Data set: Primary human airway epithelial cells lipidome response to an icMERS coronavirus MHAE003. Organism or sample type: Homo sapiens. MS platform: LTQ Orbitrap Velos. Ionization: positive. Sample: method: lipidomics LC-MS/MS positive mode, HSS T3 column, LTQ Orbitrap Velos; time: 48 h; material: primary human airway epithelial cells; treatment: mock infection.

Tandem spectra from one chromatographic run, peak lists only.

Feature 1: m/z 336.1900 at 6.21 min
mz 318.2155 intens 999; mz 252.1849 intens 656; mz 308.2646 intens 202; mz 318.9089 intens 107; mz 317.3804 intens 21; mz 234.1973 intens 12; mz 253.0399 intens 11; mz 136.1733 intens 10

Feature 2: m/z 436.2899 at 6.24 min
mz 418.2652 intens 999; mz 419.2851 intens 270; mz 378.2471 intens 214; mz 337.2459 intens 138; mz 404.3146 intens 126; mz 292.1215 intens 123; mz 391.2129 intens 99; mz 390.2124 intens 88
mz 334.2456 intens 79; mz 335.2633 intens 78; mz 401.3364 intens 74; mz 103.0807 intens 70; mz 324.2472 intens 68; mz 400.3120 intens 59; mz 376.3994 intens 58; mz 123.0504 intens 51
mz 395.2681 intens 49; mz 373.2040 intens 46; mz 392.2988 intens 45; mz 362.1808 intens 44; mz 419.9714 intens 42; mz 354.2722 intens 39; mz 279.1939 intens 35; mz 379.3409 intens 33
mz 348.2559 intens 32; mz 111.0742 intens 32; mz 157.1294 intens 32; mz 395.9375 intens 31

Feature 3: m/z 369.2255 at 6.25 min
mz 351.1989 intens 999; mz 295.2070 intens 597; mz 337.2563 intens 488; mz 352.1725 intens 430; mz 309.2516 intens 407; mz 237.2254 intens 329; mz 311.2441 intens 261; mz 281.2271 intens 161
mz 183.0942 intens 155; mz 197.1647 intens 153; mz 123.1177 intens 148; mz 235.1216 intens 148; mz 354.2822 intens 146; mz 253.2117 intens 142; mz 296.2900 intens 134; mz 333.3672 intens 128
mz 177.1901 intens 127; mz 323.2914 intens 125; mz 350.3222 intens 118; mz 251.2365 intens 115; mz 293.2554 intens 106; mz 181.1702 intens 101; mz 279.2526 intens 100; mz 169.1868 intens 97
mz 267.2422 intens 95; mz 137.1633 intens 90; mz 195.2106 intens 87; mz 211.1580 intens 87

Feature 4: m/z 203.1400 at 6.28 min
mz 155.1569 intens 999; mz 74.0550 intens 924; mz 185.2085 intens 269; mz 170.1984 intens 183; mz 112.1386 intens 160; mz 140.1504 intens 160; mz 175.1549 intens 149; mz 161.1883 intens 121
mz 113.0828 intens 111; mz 147.1049 intens 101; mz 123.1186 intens 75; mz 143.1104 intens 74; mz 133.1560 intens 70; mz 119.0304 intens 63; mz 159.1383 intens 62; mz 186.1795 intens 41
mz 95.0268 intens 32; mz 114.1232 intens 30; mz 58.0523 intens 18; mz 138.1838 intens 18; mz 107.0809 intens 16; mz 171.1446 intens 16

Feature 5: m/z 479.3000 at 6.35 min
mz 392.4364 intens 999; mz 438.8237 intens 415; mz 447.3490 intens 290; mz 461.4016 intens 270; mz 391.3157 intens 260; mz 421.2354 intens 215; mz 292.1834 intens 178; mz 350.6844 intens 147
mz 394.7008 intens 132; mz 403.3713 intens 121; mz 415.2784 intens 120; mz 460.3904 intens 106; mz 462.4685 intens 97; mz 419.2986 intens 89; mz 463.4234 intens 71; mz 448.3213 intens 65
mz 385.4196 intens 61; mz 364.3957 intens 59; mz 366.3663 intens 55; mz 393.7105 intens 50; mz 273.0459 intens 49; mz 405.3638 intens 49; mz 420.3626 intens 48; mz 379.3521 intens 46
mz 432.3839 intens 46; mz 293.2348 intens 45; mz 328.6915 intens 42; mz 449.3623 intens 41

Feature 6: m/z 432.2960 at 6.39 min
mz 415.3863 intens 999; mz 414.3311 intens 472; mz 397.3655 intens 190; mz 400.3890 intens 136; mz 387.2786 intens 115; mz 369.3555 intens 91; mz 372.3847 intens 89; mz 396.3835 intens 86
mz 312.2317 intens 79; mz 330.3359 intens 72; mz 385.3962 intens 70; mz 374.3969 intens 70; mz 358.2459 intens 61; mz 413.4365 intens 55; mz 284.2575 intens 50; mz 384.4503 intens 50
mz 381.3404 intens 49; mz 341.2975 intens 48; mz 344.2629 intens 42; mz 297.2432 intens 40; mz 318.2177 intens 39; mz 292.2136 intens 39; mz 299.2282 intens 39; mz 355.3001 intens 36
mz 329.3448 intens 36; mz 225.2773 intens 36; mz 417.4677 intens 34; mz 359.2745 intens 34

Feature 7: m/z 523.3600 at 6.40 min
mz 505.3441 intens 999; mz 447.2101 intens 729; mz 465.3429 intens 487; mz 482.8228 intens 433; mz 411.3234 intens 333; mz 408.3020 intens 309; mz 429.2401 intens 284; mz 491.3153 intens 260
mz 395.0391 intens 221; mz 463.3344 intens 217; mz 364.2858 intens 165; mz 328.6948 intens 164; mz 306.7691 intens 157; mz 157.1002 intens 141; mz 123.0676 intens 136; mz 506.4580 intens 128
mz 436.4318 intens 123; mz 466.3405 intens 108; mz 438.6504 intens 107; mz 181.1451 intens 104; mz 435.3166 intens 96; mz 487.4449 intens 86; mz 476.3024 intens 81; mz 174.1681 intens 78
mz 413.3740 intens 75; mz 139.0903 intens 73; mz 464.5376 intens 73; mz 393.3732 intens 72

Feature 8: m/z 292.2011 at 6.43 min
mz 274.1814 intens 999; mz 209.0202 intens 647; mz 275.2756 intens 233; mz 273.3387 intens 153; mz 260.2231 intens 149; mz 264.2983 intens 99; mz 246.1887 intens 95; mz 256.3219 intens 94
mz 234.1945 intens 91; mz 164.1787 intens 84; mz 232.2954 intens 80; mz 163.1578 intens 79; mz 218.1586 intens 69; mz 233.1960 intens 59; mz 214.2487 intens 54; mz 204.1649 intens 49
mz 215.1646 intens 48; mz 231.1399 intens 47; mz 235.2363 intens 46; mz 263.2432 intens 44; mz 149.1345 intens 44; mz 111.0306 intens 43; mz 196.1354 intens 42; mz 195.0220 intens 41
mz 178.1543 intens 40; mz 190.1459 intens 40; mz 109.0969 intens 39; mz 202.1285 intens 39

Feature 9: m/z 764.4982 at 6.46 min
mz 683.3900 intens 999; mz 199.0644 intens 276; mz 331.2055 intens 122; mz 665.5171 intens 117; mz 577.2960 intens 70; mz 595.4470 intens 57; mz 507.2751 intens 53; mz 375.2805 intens 53
mz 225.1902 intens 45; mz 243.2233 intens 35; mz 684.0908 intens 33; mz 489.4805 intens 32; mz 419.3150 intens 29; mz 463.3718 intens 20; mz 313.1454 intens 20; mz 533.3561 intens 20
mz 621.3429 intens 20; mz 551.4453 intens 19; mz 357.1779 intens 19; mz 401.3056 intens 19; mz 639.6698 intens 16; mz 287.1605 intens 13; mz 732.5040 intens 13; mz 746.5964 intens 13
mz 445.2776 intens 11; mz 223.1741 intens 11; mz 681.6373 intens 11

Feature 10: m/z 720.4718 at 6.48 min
mz 639.4308 intens 999; mz 199.0932 intens 229; mz 331.1348 intens 131; mz 621.4550 intens 87; mz 551.4023 intens 64; mz 375.2188 intens 52; mz 463.3022 intens 49; mz 533.4943 intens 40
mz 243.1828 intens 29; mz 419.3115 intens 24; mz 445.3209 intens 24; mz 225.1506 intens 23; mz 702.5212 intens 22; mz 703.4658 intens 22; mz 638.0209 intens 21; mz 507.2643 intens 21
mz 357.3407 intens 19; mz 489.4144 intens 18; mz 287.3467 intens 18; mz 577.3708 intens 17; mz 640.4067 intens 17; mz 595.4724 intens 17; mz 605.6486 intens 15; mz 313.2624 intens 14
mz 688.3381 intens 13; mz 401.3281 intens 13

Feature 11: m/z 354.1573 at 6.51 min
mz 336.2254 intens 999; mz 337.1670 intens 309; mz 296.2329 intens 175; mz 103.0117 intens 148; mz 280.2623 intens 126; mz 318.2525 intens 114; mz 222.1399 intens 113; mz 256.1873 intens 109
mz 204.0184 intens 93; mz 335.2437 intens 92; mz 319.2659 intens 84; mz 322.2433 intens 83; mz 295.1409 intens 79; mz 164.1455 intens 75; mz 270.1826 intens 60; mz 162.1934 intens 59
mz 293.1765 intens 58; mz 121.1613 intens 57; mz 294.1598 intens 57; mz 241.0544 intens 55; mz 175.1442 intens 42; mz 271.2224 intens 41; mz 254.2301 intens 41; mz 279.2028 intens 39
mz 155.1238 intens 38; mz 258.2372 intens 38; mz 123.0445 intens 36; mz 302.2464 intens 35

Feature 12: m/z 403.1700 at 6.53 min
mz 385.2383 intens 999; mz 267.1367 intens 280; mz 266.1092 intens 222; mz 384.2523 intens 185; mz 386.2368 intens 159; mz 265.0800 intens 138; mz 283.2155 intens 134; mz 371.3156 intens 71
mz 345.2998 intens 62; mz 255.1267 intens 59; mz 300.2537 intens 53; mz 329.2121 intens 53; mz 287.2151 intens 51; mz 197.1581 intens 49; mz 120.9758 intens 46; mz 138.1589 intens 42
mz 343.2327 intens 41; mz 318.2555 intens 41; mz 367.4239 intens 36; mz 271.2366 intens 36; mz 315.2958 intens 35; mz 356.3926 intens 32; mz 347.3289 intens 31; mz 301.2284 intens 30
mz 331.2419 intens 30; mz 185.0988 intens 29; mz 269.2316 intens 29; mz 299.1821 intens 28

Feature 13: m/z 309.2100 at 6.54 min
mz 291.1563 intens 999; mz 263.1555 intens 185; mz 251.1444 intens 172; mz 273.2219 intens 132; mz 109.1015 intens 78; mz 249.1772 intens 74; mz 123.1235 intens 71; mz 193.0844 intens 66
mz 183.1153 intens 66; mz 221.1566 intens 64; mz 267.2031 intens 62; mz 181.1125 intens 62; mz 235.1323 intens 60; mz 277.2388 intens 59; mz 207.0919 intens 55; mz 292.1780 intens 54
mz 225.1109 intens 52; mz 208.1419 intens 50; mz 252.1831 intens 50; mz 140.1053 intens 42; mz 195.0734 intens 41; mz 245.2810 intens 41; mz 209.1208 intens 35; mz 233.1113 intens 35
mz 137.1462 intens 34; mz 239.2477 intens 33; mz 265.2994 intens 32; mz 179.0688 intens 30

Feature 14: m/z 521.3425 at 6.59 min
mz 445.2089 intens 999; mz 463.3034 intens 910; mz 215.0744 intens 837; mz 503.4399 intens 664; mz 489.2840 intens 373; mz 181.0540 intens 292; mz 409.2650 intens 240; mz 339.2671 intens 231
mz 461.3328 intens 221; mz 427.2516 intens 207; mz 123.0179 intens 203; mz 196.1416 intens 188; mz 504.4052 intens 155; mz 157.1087 intens 138; mz 408.4070 intens 105; mz 447.2887 intens 98
mz 411.3799 intens 90; mz 423.2794 intens 81; mz 462.4160 intens 73; mz 491.3359 intens 72; mz 502.5143 intens 71; mz 124.1041 intens 70; mz 171.1307 intens 67; mz 255.1871 intens 67
mz 485.4016 intens 64; mz 295.3098 intens 62; mz 405.3793 intens 61; mz 174.1778 intens 60

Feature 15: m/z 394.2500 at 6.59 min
mz 318.2346 intens 999; mz 376.3354 intens 215; mz 294.2387 intens 160; mz 338.0758 intens 105; mz 308.2701 intens 104; mz 293.2487 intens 78; mz 292.2664 intens 75; mz 377.2639 intens 70
mz 349.3646 intens 52; mz 323.3368 intens 45; mz 319.1946 intens 41; mz 348.3946 intens 35; mz 337.1119 intens 32; mz 336.3305 intens 24; mz 362.2534 intens 23; mz 324.2878 intens 23
mz 375.4648 intens 23; mz 335.2442 intens 22; mz 334.3146 intens 17; mz 358.4098 intens 16; mz 331.3859 intens 13; mz 320.1950 intens 13; mz 359.2038 intens 11; mz 234.2184 intens 11
mz 295.1917 intens 11

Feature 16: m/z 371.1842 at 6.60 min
mz 354.1624 intens 999; mz 353.2199 intens 170; mz 255.1048 intens 117; mz 326.1586 intens 75; mz 354.9306 intens 63; mz 311.1936 intens 55; mz 283.2274 intens 41; mz 239.1203 intens 32
mz 235.1389 intens 26; mz 183.0905 intens 23; mz 225.1713 intens 22; mz 297.2685 intens 21; mz 181.0604 intens 20; mz 313.2995 intens 19; mz 197.1411 intens 17; mz 287.1174 intens 17
mz 325.3313 intens 17; mz 253.1536 intens 15; mz 339.2499 intens 14; mz 352.3918 intens 14; mz 223.2105 intens 11; mz 315.2593 intens 11

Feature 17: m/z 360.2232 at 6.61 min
mz 342.2600 intens 999; mz 343.2150 intens 419; mz 325.2707 intens 155; mz 277.1561 intens 111; mz 252.1680 intens 87; mz 262.1323 intens 65; mz 250.1459 intens 53; mz 316.3114 intens 52
mz 341.3951 intens 51; mz 324.2487 intens 49; mz 157.0900 intens 48; mz 244.1342 intens 46; mz 276.2690 intens 44; mz 167.1540 intens 43; mz 297.2645 intens 42; mz 328.2508 intens 42
mz 268.1915 intens 41; mz 283.2055 intens 41; mz 318.2794 intens 40; mz 251.1700 intens 38; mz 123.0431 intens 38; mz 302.2735 intens 38; mz 154.1687 intens 37; mz 285.2032 intens 36
mz 225.2421 intens 35; mz 286.2832 intens 35; mz 139.1431 intens 32; mz 315.3244 intens 31

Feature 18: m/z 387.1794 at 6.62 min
mz 105.0868 intens 999; mz 281.1592 intens 372; mz 369.3118 intens 308; mz 263.0603 intens 201; mz 370.2205 intens 185; mz 127.0241 intens 164; mz 265.1829 intens 133; mz 271.1864 intens 106
mz 327.2470 intens 99; mz 255.2689 intens 84; mz 368.2948 intens 67; mz 119.0791 intens 67; mz 233.1712 intens 65; mz 299.2432 intens 53; mz 313.2970 intens 52; mz 251.1488 intens 50
mz 97.0130 intens 50; mz 181.1828 intens 49; mz 197.2171 intens 49; mz 329.3034 intens 48; mz 239.1210 intens 47; mz 328.3903 intens 41; mz 245.1495 intens 40; mz 137.0176 intens 40
mz 355.3411 intens 40; mz 331.3522 intens 39; mz 250.2733 intens 37; mz 351.3879 intens 37

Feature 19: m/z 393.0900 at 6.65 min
mz 393.0851 intens 999; mz 337.0228 intens 616; mz 293.2042 intens 126; mz 323.2180 intens 77; mz 292.2013 intens 59; mz 348.2271 intens 47; mz 140.1432 intens 20; mz 239.0464 intens 20
mz 277.1726 intens 11; mz 163.0151 intens 10; mz 151.0143 intens 9; mz 296.1959 intens 8; mz 215.0737 intens 6; mz 367.8980 intens 6; mz 114.9126 intens 6; mz 309.8404 intens 6

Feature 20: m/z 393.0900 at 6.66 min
mz 293.2153 intens 999; mz 292.2183 intens 799; mz 337.0251 intens 322; mz 348.3584 intens 70; mz 375.2847 intens 67; mz 294.0381 intens 36; mz 374.2827 intens 32; mz 323.2597 intens 27
mz 333.2469 intens 21; mz 335.1803 intens 21; mz 376.3186 intens 19; mz 280.3173 intens 14; mz 306.2709 intens 13

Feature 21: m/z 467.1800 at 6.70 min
mz 450.2212 intens 999; mz 449.3235 intens 328; mz 392.3422 intens 246; mz 407.2727 intens 202; mz 409.2884 intens 175; mz 448.2788 intens 140; mz 408.3375 intens 130; mz 393.2775 intens 129
mz 435.1009 intens 92; mz 411.2030 intens 84; mz 419.3705 intens 69; mz 335.1967 intens 60; mz 391.3977 intens 59; mz 295.2354 intens 54; mz 292.0941 intens 51; mz 420.2952 intens 47
mz 372.3357 intens 43; mz 451.3158 intens 37; mz 410.2615 intens 35; mz 293.1478 intens 34; mz 379.2910 intens 31; mz 353.3074 intens 31; mz 422.2977 intens 31; mz 351.2255 intens 30
mz 365.2219 intens 29; mz 123.0719 intens 29; mz 368.2108 intens 28; mz 349.1948 intens 25

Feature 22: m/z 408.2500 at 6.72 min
mz 292.2403 intens 999; mz 332.2868 intens 283; mz 360.2883 intens 137; mz 390.2848 intens 88; mz 361.3282 intens 57; mz 391.2099 intens 50; mz 379.3303 intens 41; mz 293.0071 intens 30
mz 305.2443 intens 27; mz 308.1289 intens 27; mz 306.1946 intens 20; mz 389.3580 intens 18; mz 373.2478 intens 17; mz 378.2735 intens 12; mz 336.2704 intens 12; mz 374.3869 intens 12
mz 372.2358 intens 11

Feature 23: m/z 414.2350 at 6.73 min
mz 397.1939 intens 999; mz 396.2500 intens 313; mz 313.1396 intens 200; mz 395.2540 intens 131; mz 379.1880 intens 94; mz 229.1003 intens 85; mz 353.2909 intens 79; mz 312.1895 intens 78
mz 355.2787 intens 61; mz 381.3155 intens 53; mz 382.3564 intens 50; mz 211.1089 intens 48; mz 295.2086 intens 47; mz 354.3034 intens 42; mz 356.3423 intens 42; mz 326.1974 intens 39
mz 378.1996 intens 39; mz 340.2319 intens 37; mz 297.0910 intens 35; mz 398.1677 intens 35; mz 310.2550 intens 33; mz 281.2439 intens 32; mz 209.0864 intens 32; mz 351.2158 intens 32
mz 337.1173 intens 31; mz 368.3325 intens 30; mz 311.3303 intens 30; mz 339.2563 intens 29

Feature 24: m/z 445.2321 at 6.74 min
mz 429.1039 intens 999; mz 295.2554 intens 989; mz 427.1907 intens 933; mz 329.2366 intens 511; mz 254.9809 intens 387; mz 239.0628 intens 339; mz 376.3370 intens 335; mz 413.2497 intens 328
mz 377.2702 intens 326; mz 385.3972 intens 317; mz 313.1180 intens 317; mz 296.2213 intens 313; mz 252.9834 intens 303; mz 428.1871 intens 275; mz 426.4613 intens 266; mz 269.1617 intens 232
mz 415.2799 intens 221; mz 195.2496 intens 211; mz 357.2238 intens 203; mz 297.1845 intens 180; mz 371.2170 intens 177; mz 387.3311 intens 165; mz 353.3919 intens 147; mz 343.2959 intens 128
mz 386.3239 intens 113; mz 311.2487 intens 99; mz 341.2253 intens 97; mz 283.1595 intens 97

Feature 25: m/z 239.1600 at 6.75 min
mz 221.2058 intens 999; mz 220.2657 intens 183; mz 163.0746 intens 148; mz 203.1622 intens 145; mz 127.1596 intens 139; mz 181.1330 intens 129; mz 126.1559 intens 88; mz 182.2366 intens 82
mz 222.2080 intens 74; mz 192.9188 intens 72; mz 123.0984 intens 71; mz 165.2048 intens 64; mz 113.0841 intens 49; mz 166.1940 intens 49; mz 179.1633 intens 45; mz 136.9904 intens 37
mz 167.0513 intens 36; mz 197.2372 intens 36; mz 207.2066 intens 33; mz 115.1148 intens 31; mz 211.1786 intens 28; mz 155.0445 intens 28; mz 125.0352 intens 26; mz 141.0540 intens 25
mz 116.0715 intens 25; mz 151.0580 intens 25; mz 129.1717 intens 24; mz 180.2298 intens 22

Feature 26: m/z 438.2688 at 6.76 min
mz 293.2045 intens 999; mz 292.2013 intens 437; mz 393.2573 intens 222; mz 278.1798 intens 36; mz 140.1431 intens 31; mz 277.1766 intens 31; mz 368.2488 intens 27; mz 420.2641 intens 15
mz 335.2097 intens 14; mz 111.0796 intens 13; mz 173.7979 intens 12; mz 261.1035 intens 11; mz 102.0775 intens 11; mz 203.8349 intens 11; mz 169.0592 intens 10; mz 99.0120 intens 10

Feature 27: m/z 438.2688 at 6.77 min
mz 393.2012 intens 999; mz 420.2881 intens 378; mz 392.1522 intens 253; mz 421.3369 intens 174; mz 403.3534 intens 85; mz 380.3301 intens 71; mz 367.3361 intens 65; mz 293.1840 intens 61
mz 368.2868 intens 53; mz 406.2648 intens 48; mz 292.1017 intens 40; mz 402.3808 intens 37; mz 378.2586 intens 31; mz 303.1627 intens 31; mz 365.3229 intens 29; mz 394.2640 intens 28
mz 336.2363 intens 25; mz 351.3672 intens 25; mz 337.2210 intens 23; mz 350.3458 intens 22; mz 381.3956 intens 17; mz 250.2672 intens 16; mz 364.3889 intens 16; mz 423.4137 intens 15
mz 226.2539 intens 14; mz 408.4166 intens 14; mz 395.3032 intens 13; mz 338.2324 intens 12

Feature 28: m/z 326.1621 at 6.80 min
mz 308.2348 intens 999; mz 242.9857 intens 785; mz 309.1975 intens 447; mz 294.2438 intens 159; mz 281.2822 intens 129; mz 298.1704 intens 121; mz 223.1465 intens 117; mz 252.1682 intens 107
mz 290.1977 intens 105; mz 291.2201 intens 103; mz 207.1713 intens 101; mz 284.1644 intens 85; mz 268.2043 intens 80; mz 307.3651 intens 76; mz 270.3349 intens 68; mz 311.2330 intens 67
mz 237.1792 intens 62; mz 182.1189 intens 58; mz 170.0528 intens 54; mz 139.0188 intens 54; mz 280.2286 intens 49; mz 267.2634 intens 48; mz 140.0330 intens 45; mz 224.2071 intens 39
mz 292.1311 intens 39; mz 123.1266 intens 39; mz 282.1823 intens 37; mz 225.1344 intens 36

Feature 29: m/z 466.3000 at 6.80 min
mz 449.1939 intens 999; mz 448.3209 intens 384; mz 408.3242 intens 294; mz 419.3195 intens 201; mz 392.3646 intens 87; mz 407.4231 intens 63; mz 447.3358 intens 48; mz 378.3493 intens 46
mz 390.4808 intens 44; mz 379.4390 intens 40; mz 406.3499 intens 35; mz 409.2853 intens 34; mz 420.3492 intens 34; mz 421.3545 intens 34; mz 353.3117 intens 33; mz 364.3081 intens 33
mz 393.2460 intens 31; mz 410.2875 intens 31; mz 156.1185 intens 29; mz 434.2781 intens 29; mz 450.2309 intens 26; mz 293.2792 intens 26; mz 431.4561 intens 23; mz 351.3765 intens 22
mz 365.3799 intens 22; mz 457.2429 intens 19; mz 325.3295 intens 18; mz 430.1883 intens 17

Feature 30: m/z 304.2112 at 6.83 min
mz 286.2627 intens 999; mz 287.2361 intens 423; mz 269.2775 intens 265; mz 211.2664 intens 235; mz 289.0872 intens 148; mz 237.2612 intens 143; mz 246.2793 intens 132; mz 258.2625 intens 115
mz 262.2550 intens 98; mz 251.3071 intens 84; mz 266.2899 intens 80; mz 268.3154 intens 78; mz 222.2326 intens 67; mz 219.0276 intens 64; mz 113.1505 intens 56; mz 214.0940 intens 53
mz 141.1385 intens 46; mz 260.2013 intens 45; mz 185.1917 intens 43; mz 227.2286 intens 42; mz 248.1622 intens 42; mz 127.0701 intens 41; mz 272.2641 intens 39; mz 139.1811 intens 39
mz 274.1986 intens 38; mz 218.1761 intens 35; mz 242.2015 intens 34; mz 171.1447 intens 33

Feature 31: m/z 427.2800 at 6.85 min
mz 380.3431 intens 999; mz 410.3117 intens 828; mz 409.3258 intens 791; mz 367.2756 intens 516; mz 258.2364 intens 507; mz 353.2352 intens 338; mz 295.1989 intens 328; mz 292.2439 intens 297
mz 269.1667 intens 260; mz 140.1322 intens 211; mz 102.1122 intens 203; mz 395.2624 intens 190; mz 235.1144 intens 166; mz 408.2992 intens 159; mz 328.2648 intens 131; mz 255.2070 intens 124
mz 311.2280 intens 120; mz 123.0646 intens 117; mz 369.3486 intens 117; mz 326.3391 intens 103; mz 181.0362 intens 100; mz 253.2098 intens 96; mz 279.2196 intens 95; mz 339.3152 intens 95
mz 137.0584 intens 94; mz 237.2643 intens 88; mz 195.1135 intens 85; mz 309.2193 intens 82

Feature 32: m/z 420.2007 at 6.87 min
mz 403.2809 intens 999; mz 283.0709 intens 137; mz 318.2885 intens 123; mz 385.2553 intens 109; mz 292.2320 intens 77; mz 344.3096 intens 69; mz 392.3654 intens 44; mz 389.3517 intens 44
mz 388.1796 intens 39; mz 362.2936 intens 36; mz 317.3456 intens 35; mz 374.4482 intens 29; mz 360.4066 intens 26; mz 336.3830 intens 24; mz 337.3145 intens 17; mz 405.1311 intens 17
mz 302.3786 intens 15; mz 319.2110 intens 13; mz 404.2038 intens 13; mz 96.9758 intens 13; mz 167.1853 intens 13; mz 347.1529 intens 13; mz 369.3109 intens 12; mz 357.4252 intens 10
mz 386.4406 intens 10

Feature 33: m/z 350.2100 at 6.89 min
mz 308.1964 intens 999; mz 266.1492 intens 602; mz 332.1963 intens 260; mz 350.2076 intens 145; mz 224.1387 intens 61; mz 207.1122 intens 58; mz 165.0656 intens 27; mz 318.1810 intens 15
mz 248.1383 intens 12; mz 123.0550 intens 10

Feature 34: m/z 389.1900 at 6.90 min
mz 105.0638 intens 999; mz 106.0491 intens 591; mz 333.2377 intens 444; mz 283.1582 intens 399; mz 371.2531 intens 339; mz 265.2160 intens 183; mz 127.0281 intens 170; mz 282.1143 intens 167
mz 370.2289 intens 156; mz 271.1218 intens 145; mz 107.0893 intens 124; mz 264.1519 intens 123; mz 281.0746 intens 105; mz 119.0509 intens 89; mz 329.1251 intens 85; mz 267.1355 intens 78
mz 128.0340 intens 78; mz 266.1577 intens 75; mz 235.1435 intens 65; mz 361.3250 intens 58; mz 263.1180 intens 56; mz 234.1937 intens 51; mz 145.0594 intens 50; mz 243.1072 intens 48
mz 247.0566 intens 45; mz 233.2386 intens 45; mz 216.1952 intens 39; mz 129.1599 intens 38

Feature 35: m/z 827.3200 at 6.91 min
mz 425.2311 intens 999; mz 409.1863 intens 280; mz 543.3040 intens 172; mz 561.3953 intens 150; mz 809.7043 intens 105; mz 441.2631 intens 84; mz 795.4187 intens 75; mz 426.2223 intens 49
mz 697.9371 intens 43; mz 782.4553 intens 42; mz 811.0127 intens 41; mz 695.5959 intens 38; mz 726.8816 intens 36; mz 507.5033 intens 33; mz 767.5708 intens 30; mz 708.7308 intens 28
mz 560.6962 intens 27; mz 539.2741 intens 25; mz 625.7043 intens 24; mz 342.3650 intens 24; mz 271.2388 intens 23; mz 410.0344 intens 22; mz 679.3392 intens 22; mz 457.2387 intens 21
mz 527.4073 intens 19; mz 627.9149 intens 19; mz 459.3270 intens 18; mz 793.6644 intens 18

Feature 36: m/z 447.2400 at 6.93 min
mz 429.3324 intens 999; mz 289.0981 intens 810; mz 171.1455 intens 799; mz 387.3132 intens 516; mz 388.2207 intens 511; mz 216.1563 intens 463; mz 399.2120 intens 424; mz 402.3755 intens 375
mz 348.2712 intens 323; mz 400.2594 intens 293; mz 428.2323 intens 281; mz 431.2325 intens 244; mz 430.2809 intens 235; mz 360.2550 intens 210; mz 389.2775 intens 208; mz 232.1366 intens 207
mz 376.3441 intens 188; mz 181.0592 intens 180; mz 217.1088 intens 180; mz 415.3522 intens 171; mz 311.2136 intens 151; mz 345.2835 intens 133; mz 255.1459 intens 131; mz 314.2860 intens 115
mz 269.2542 intens 106; mz 373.2612 intens 101; mz 391.4259 intens 101; mz 419.4293 intens 101

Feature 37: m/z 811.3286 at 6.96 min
mz 409.2296 intens 999; mz 425.1643 intens 631; mz 793.4845 intens 455; mz 751.4957 intens 180; mz 794.5341 intens 157; mz 779.6235 intens 133; mz 675.3259 intens 82; mz 207.9830 intens 81
mz 497.3996 intens 81; mz 561.2008 intens 80; mz 747.6589 intens 71; mz 553.1399 intens 68; mz 765.5946 intens 68; mz 478.2885 intens 67; mz 465.2674 intens 67; mz 626.8561 intens 65
mz 515.2390 intens 62; mz 690.1047 intens 62; mz 600.4316 intens 59; mz 323.2141 intens 59; mz 665.4954 intens 58; mz 631.2245 intens 57; mz 509.3603 intens 57; mz 686.6888 intens 57
mz 707.4851 intens 57; mz 673.3749 intens 56; mz 331.2967 intens 55; mz 649.2865 intens 55

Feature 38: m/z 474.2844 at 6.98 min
mz 387.2094 intens 999; mz 413.3618 intens 136; mz 362.1953 intens 121; mz 414.3347 intens 117; mz 457.3206 intens 111; mz 456.4196 intens 107; mz 280.9201 intens 58; mz 267.1030 intens 55
mz 399.2790 intens 51; mz 369.2411 intens 49; mz 439.4879 intens 49; mz 342.3925 intens 46; mz 455.3653 intens 44; mz 335.2706 intens 40; mz 400.3762 intens 38; mz 105.1128 intens 38
mz 355.2258 intens 35; mz 442.1981 intens 30; mz 416.2408 intens 30; mz 388.2172 intens 27; mz 197.2333 intens 24; mz 283.2613 intens 22; mz 361.2442 intens 21; mz 385.4199 intens 20
mz 334.0738 intens 19; mz 372.1443 intens 17; mz 397.2452 intens 16; mz 373.2358 intens 14

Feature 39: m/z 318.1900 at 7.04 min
mz 301.2516 intens 999; mz 300.2587 intens 636; mz 113.0576 intens 590; mz 123.1176 intens 155; mz 262.1801 intens 141; mz 286.2590 intens 124; mz 153.1167 intens 118; mz 127.1662 intens 113
mz 283.3459 intens 112; mz 259.8524 intens 107; mz 171.1289 intens 102; mz 225.2256 intens 101; mz 169.1554 intens 85; mz 258.1441 intens 83; mz 204.2223 intens 75; mz 196.1833 intens 73
mz 234.2163 intens 67; mz 186.0759 intens 63; mz 272.2448 intens 62; mz 188.2304 intens 59; mz 209.2557 intens 58; mz 124.1348 intens 56; mz 141.1230 intens 55; mz 149.1029 intens 50
mz 211.2043 intens 50; mz 282.3165 intens 50; mz 143.1261 intens 49; mz 271.1750 intens 46

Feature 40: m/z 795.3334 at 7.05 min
mz 409.2206 intens 999; mz 777.5769 intens 979; mz 735.6580 intens 470; mz 778.5621 intens 455; mz 763.6583 intens 453; mz 733.6588 intens 253; mz 607.3871 intens 243; mz 625.5214 intens 228
mz 721.5142 intens 209; mz 691.6216 intens 201; mz 783.5319 intens 191; mz 697.7578 intens 190; mz 351.3807 intens 188; mz 479.4442 intens 183; mz 759.4940 intens 171; mz 663.4512 intens 159
mz 737.5874 intens 159; mz 627.3771 intens 159; mz 720.6057 intens 154; mz 441.2789 intens 147; mz 467.3981 intens 141; mz 765.6761 intens 140; mz 475.3865 intens 139; mz 707.4475 intens 138
mz 581.4919 intens 134; mz 336.9914 intens 131; mz 461.4211 intens 131; mz 205.1075 intens 129

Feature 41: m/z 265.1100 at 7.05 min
mz 233.1065 intens 999; mz 129.0543 intens 819; mz 265.1063 intens 791; mz 247.1686 intens 659; mz 119.0489 intens 576; mz 219.1738 intens 301; mz 137.0957 intens 230; mz 111.0439 intens 165
mz 229.1582 intens 164; mz 137.0593 intens 134; mz 149.0592 intens 122; mz 99.0439 intens 102; mz 151.0726 intens 75; mz 111.0802 intens 73; mz 233.0806 intens 68; mz 109.1010 intens 59
mz 235.1656 intens 55; mz 150.0626 intens 53; mz 191.1065 intens 45; mz 247.1325 intens 43; mz 123.0801 intens 42; mz 211.1470 intens 40; mz 219.1374 intens 33; mz 233.1513 intens 33
mz 121.1010 intens 33; mz 155.1060 intens 31; mz 135.1167 intens 30; mz 201.1625 intens 30

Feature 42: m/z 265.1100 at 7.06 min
mz 247.1070 intens 999; mz 219.1235 intens 335; mz 233.1418 intens 316; mz 129.0696 intens 190; mz 119.1589 intens 137; mz 229.2087 intens 74; mz 137.1060 intens 55; mz 205.1722 intens 50
mz 207.1623 intens 47; mz 235.2871 intens 44; mz 149.0976 intens 37; mz 246.1216 intens 37; mz 110.9928 intens 31; mz 223.1742 intens 27; mz 237.1534 intens 24; mz 123.1668 intens 24
mz 151.1817 intens 24; mz 126.9375 intens 22; mz 81.1045 intens 22; mz 165.0996 intens 21; mz 221.2117 intens 21; mz 69.0951 intens 20; mz 150.0923 intens 20; mz 98.8530 intens 19
mz 209.1746 intens 18; mz 83.0723 intens 18; mz 202.1822 intens 18; mz 181.1456 intens 17

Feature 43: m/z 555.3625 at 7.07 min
mz 423.3434 intens 999; mz 298.2173 intens 741; mz 341.2878 intens 153; mz 537.3687 intens 75; mz 216.0867 intens 61; mz 495.4070 intens 43; mz 298.8417 intens 40; mz 367.3351 intens 36
mz 166.1513 intens 35; mz 497.3499 intens 32; mz 196.2305 intens 31; mz 424.2565 intens 31; mz 523.3483 intens 25; mz 416.3563 intens 22; mz 481.3931 intens 22; mz 425.4005 intens 20
mz 467.4656 intens 16; mz 536.4951 intens 16; mz 538.2576 intens 16; mz 169.1077 intens 13; mz 123.0831 intens 13; mz 323.2838 intens 13; mz 295.3021 intens 13; mz 140.1631 intens 12
mz 194.9859 intens 12; mz 309.2318 intens 12; mz 311.3170 intens 11; mz 519.4019 intens 10

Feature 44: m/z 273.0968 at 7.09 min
mz 215.1055 intens 999; mz 149.0592 intens 922; mz 255.1364 intens 824; mz 231.1370 intens 559; mz 227.1424 intens 470; mz 213.1264 intens 397; mz 255.1731 intens 370; mz 157.0486 intens 368
mz 245.1524 intens 334; mz 187.1110 intens 278; mz 199.1108 intens 243; mz 151.0751 intens 232; mz 245.1166 intens 231; mz 109.0644 intens 227; mz 229.1586 intens 208; mz 217.1215 intens 203
mz 173.0962 intens 200; mz 203.1062 intens 187; mz 227.1064 intens 187; mz 231.1022 intens 184; mz 135.0793 intens 179; mz 245.1890 intens 157; mz 215.1437 intens 149; mz 214.1777 intens 148
mz 255.1015 intens 146; mz 201.1270 intens 134; mz 189.0906 intens 133; mz 229.1243 intens 124

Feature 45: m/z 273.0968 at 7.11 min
mz 213.0712 intens 999; mz 255.0892 intens 392; mz 203.1270 intens 100; mz 245.0420 intens 89; mz 231.1168 intens 81; mz 215.2115 intens 71; mz 217.1770 intens 56; mz 115.0236 intens 42
mz 214.2450 intens 41; mz 229.1983 intens 39; mz 149.1082 intens 36; mz 156.8526 intens 32; mz 256.1787 intens 31; mz 199.1444 intens 29; mz 201.2341 intens 27; mz 237.2950 intens 23
mz 187.1895 intens 21; mz 254.2645 intens 20; mz 215.9913 intens 18; mz 135.1066 intens 16; mz 189.2307 intens 16; mz 109.0732 intens 15; mz 185.0449 intens 13; mz 211.2178 intens 12
mz 240.2664 intens 11; mz 161.1766 intens 10; mz 203.8035 intens 10

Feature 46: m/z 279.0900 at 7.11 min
mz 261.1596 intens 999; mz 221.0431 intens 183; mz 205.0367 intens 170; mz 243.1084 intens 156; mz 192.9921 intens 85; mz 233.2336 intens 78; mz 148.9497 intens 68; mz 123.1091 intens 63
mz 261.8382 intens 52; mz 219.2379 intens 50; mz 247.2688 intens 49; mz 191.1357 intens 49; mz 171.1651 intens 48; mz 165.0782 intens 42; mz 176.8062 intens 42; mz 203.1856 intens 39
mz 151.1857 intens 38; mz 137.0931 intens 36; mz 223.1690 intens 33; mz 251.1637 intens 29; mz 217.0638 intens 28; mz 195.1827 intens 26; mz 237.1839 intens 26; mz 201.1083 intens 26
mz 156.9879 intens 24; mz 215.2365 intens 23; mz 183.2309 intens 21; mz 162.8559 intens 19

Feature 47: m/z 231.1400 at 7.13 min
mz 231.1371 intens 999; mz 135.0800 intens 135; mz 203.1423 intens 117; mz 109.0645 intens 91; mz 149.0592 intens 77; mz 175.1111 intens 69; mz 203.1060 intens 60; mz 189.1267 intens 59
mz 175.0749 intens 53; mz 161.0956 intens 47; mz 189.0903 intens 38; mz 173.0955 intens 34; mz 187.1110 intens 30; mz 159.0801 intens 29; mz 147.0799 intens 25; mz 107.0488 intens 25
mz 213.1268 intens 20; mz 133.0644 intens 18; mz 175.0149 intens 17; mz 203.0704 intens 16; mz 149.0954 intens 16; mz 109.1009 intens 15; mz 202.0980 intens 13; mz 161.0597 intens 13
mz 119.0489 intens 10; mz 185.0953 intens 10; mz 201.1267 intens 7; mz 213.0902 intens 7

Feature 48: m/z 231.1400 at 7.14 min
mz 203.1231 intens 999; mz 175.0746 intens 887; mz 189.0973 intens 664; mz 187.0791 intens 489; mz 135.0236 intens 461; mz 213.0691 intens 421; mz 109.0597 intens 397; mz 149.0968 intens 324
mz 173.1558 intens 279; mz 201.1636 intens 134; mz 161.0773 intens 120; mz 159.1008 intens 74; mz 185.1232 intens 61; mz 147.1073 intens 60; mz 171.0837 intens 38; mz 157.0992 intens 38
mz 214.1750 intens 37; mz 123.1598 intens 36; mz 138.1491 intens 35; mz 119.0431 intens 34; mz 187.8132 intens 30; mz 202.1003 intens 29; mz 93.1007 intens 24; mz 127.1550 intens 19
mz 197.1196 intens 19; mz 199.1244 intens 18; mz 139.0217 intens 17; mz 175.9901 intens 15

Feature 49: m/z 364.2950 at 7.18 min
mz 277.1902 intens 999; mz 318.1802 intens 834; mz 336.1910 intens 415; mz 281.0441 intens 396; mz 293.2041 intens 390; mz 280.0608 intens 352; mz 346.2478 intens 305; mz 345.2337 intens 262
mz 224.1638 intens 179; mz 138.0902 intens 170; mz 292.2005 intens 165; mz 123.0801 intens 150; mz 140.1428 intens 140; mz 280.1667 intens 111; mz 289.1718 intens 106; mz 221.1508 intens 106
mz 279.0670 intens 86; mz 179.1056 intens 71; mz 144.8560 intens 69; mz 346.1583 intens 61; mz 187.9032 intens 57; mz 317.2404 intens 55; mz 174.8835 intens 52; mz 340.0943 intens 50
mz 93.9533 intens 44

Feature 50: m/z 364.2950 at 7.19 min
mz 88.0942 intens 999; mz 346.2323 intens 119; mz 277.1812 intens 106; mz 318.2133 intens 32; mz 280.1859 intens 29; mz 347.1474 intens 28; mz 319.1837 intens 18; mz 336.3425 intens 16
mz 224.1583 intens 13; mz 329.3240 intens 13; mz 332.1476 intens 12; mz 306.2502 intens 12; mz 281.1086 intens 11; mz 345.3955 intens 11; mz 305.2214 intens 11; mz 328.3194 intens 11

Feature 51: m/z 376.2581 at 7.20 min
mz 277.2094 intens 999; mz 358.1944 intens 559; mz 359.1199 intens 387; mz 100.0666 intens 281; mz 320.2233 intens 174; mz 293.2237 intens 156; mz 343.9380 intens 124; mz 299.1365 intens 120
mz 295.2732 intens 101; mz 313.0997 intens 87; mz 341.2316 intens 71; mz 292.1997 intens 65; mz 318.2374 intens 48; mz 319.2825 intens 45; mz 220.2520 intens 43; mz 325.0947 intens 43
mz 316.3559 intens 42; mz 340.1729 intens 39; mz 361.3028 intens 39; mz 221.1503 intens 31; mz 302.2972 intens 30; mz 334.2379 intens 27; mz 180.8792 intens 26; mz 97.0910 intens 25
mz 271.2376 intens 25; mz 330.3029 intens 22; mz 348.2458 intens 22; mz 238.1869 intens 21
